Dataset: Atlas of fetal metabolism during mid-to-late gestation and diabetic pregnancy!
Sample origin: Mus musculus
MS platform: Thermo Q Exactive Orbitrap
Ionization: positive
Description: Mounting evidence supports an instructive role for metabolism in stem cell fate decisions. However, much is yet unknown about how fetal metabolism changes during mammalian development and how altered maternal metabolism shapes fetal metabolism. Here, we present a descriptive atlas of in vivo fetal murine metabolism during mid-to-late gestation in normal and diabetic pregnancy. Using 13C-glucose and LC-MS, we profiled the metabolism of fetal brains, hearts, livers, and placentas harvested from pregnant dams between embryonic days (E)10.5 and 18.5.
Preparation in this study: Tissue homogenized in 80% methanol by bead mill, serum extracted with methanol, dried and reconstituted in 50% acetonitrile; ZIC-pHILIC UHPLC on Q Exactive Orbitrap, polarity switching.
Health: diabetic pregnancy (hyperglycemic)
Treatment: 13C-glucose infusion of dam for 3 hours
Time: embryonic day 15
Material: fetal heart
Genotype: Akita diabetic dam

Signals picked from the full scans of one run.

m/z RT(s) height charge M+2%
219.0975 413 2.7e4 - -
312.1358 413 2.3e4 - -
142.0863 413 2.3e4 - -
517.2041 413 2.2e4 - -
228.1957 413 2.1e4 - -
259.1312 413 2.0e4 - -
183.0969 413 1.9e4 - -
218.1022 413 1.6e4 - -
174.1125 413 1.5e4 - -
444.1508 416 2.3e5 - -
288.1382 416 2.0e5 - -
306.1155 416 2.0e5 1 -
234.0970 416 1.5e5 - -
280.1092 416 1.3e5 - -
277.0997 416 1.1e5 - -
120.1003 416 9.5e4 - -
290.0634 416 9.3e4 1 -
314.0842 416 8.8e4 - -
236.0729 416 7.8e4 - -
320.0739 416 7.7e4 - -
212.1779 416 7.6e4 - -
485.1775 416 7.1e4 - -
463.1951 416 6.7e4 - -
285.1289 416 6.7e4 - -
515.1887 416 6.0e4 - -
596.0763 416 6.0e4 - -
310.1202 416 5.9e4 - -
216.0865 416 4.3e4 - -
493.2056 416 4.3e4 - -
345.1875 416 2.9e4 - -
212.0754 416 2.8e4 - -
174.0761 416 2.4e4 - -
212.1295 419 1.5e5 - -
202.0682 419 1.3e5 - -
212.1055 419 1.3e5 - -
212.0584 419 1.1e5 - -
142.0475 419 9.3e4 - -
360.1495 419 8.1e4 - -
164.0293 419 7.8e4 - -
401.2140 419 7.7e4 - -
219.0265 419 6.6e4 - -
121.0628 419 6.4e4 - -
198.0430 419 6.1e4 - -
279.0475 419 6.0e4 - -
358.1970 419 5.9e4 - -
292.1026 419 5.6e4 - -
266.0303 419 5.4e4 - -
332.0950 419 5.0e4 - -
735.2341 419 4.5e4 - -
212.1088 419 4.5e4 - -
176.0916 419 3.7e4 - -
307.1098 419 2.7e4 - -
261.1376 419 2.5e4 - -
233.1029 419 2.2e4 - -
205.0593 419 1.6e4 - -
187.1076 419 1.5e4 - -
196.0805 419 1.4e4 - -
120.0801 422 1.7e5 - -
310.1126 422 1.1e5 - -
120.0614 422 1.1e5 - -
247.1398 422 8.6e4 - -
338.1818 422 8.3e4 - -
223.0811 422 7.9e4 - -
474.1612 422 6.2e4 - -
204.0559 422 6.0e4 - -
120.0477 422 4.8e4 - -
120.0836 422 4.4e4 - -
312.1162 422 3.9e4 - -
81.0176 422 3.1e4 - -
188.1030 422 2.9e4 - -
171.1378 422 1.9e4 - -
290.1342 425 1.9e5 - -
106.0866 425 1.2e5 - -
294.1175 425 1.2e5 - -
219.1339 425 9.5e4 - -
531.1912 425 6.1e4 - -
146.1652 425 5.8e4 - -
476.1691 425 4.4e4 - -
120.0561 425 3.0e4 - -
170.1175 425 2.1e4 - -
361.0872 428 2.3e5 - -
257.9991 428 2.1e5 - -
491.1796 428 1.6e5 - -
257.7765 428 1.3e5 - -
283.1097 428 1.3e5 - -
251.1243 428 9.5e4 - -
174.0873 428 9.3e4 - -
445.1629 428 6.8e4 - -
71.0723 428 6.6e4 - -
136.0215 428 6.0e4 - -
375.1981 428 5.7e4 - -
71.0714 428 3.5e4 - -
158.0812 428 3.3e4 - -
245.0801 431 2.0e5 - -
486.2206 431 1.4e5 - -
86.0959 431 1.1e5 - -
124.0872 431 1.0e5 - -
873.2773 431 7.5e4 - -
261.6049 431 7.4e4 - -
166.0617 431 4.6e4 - -
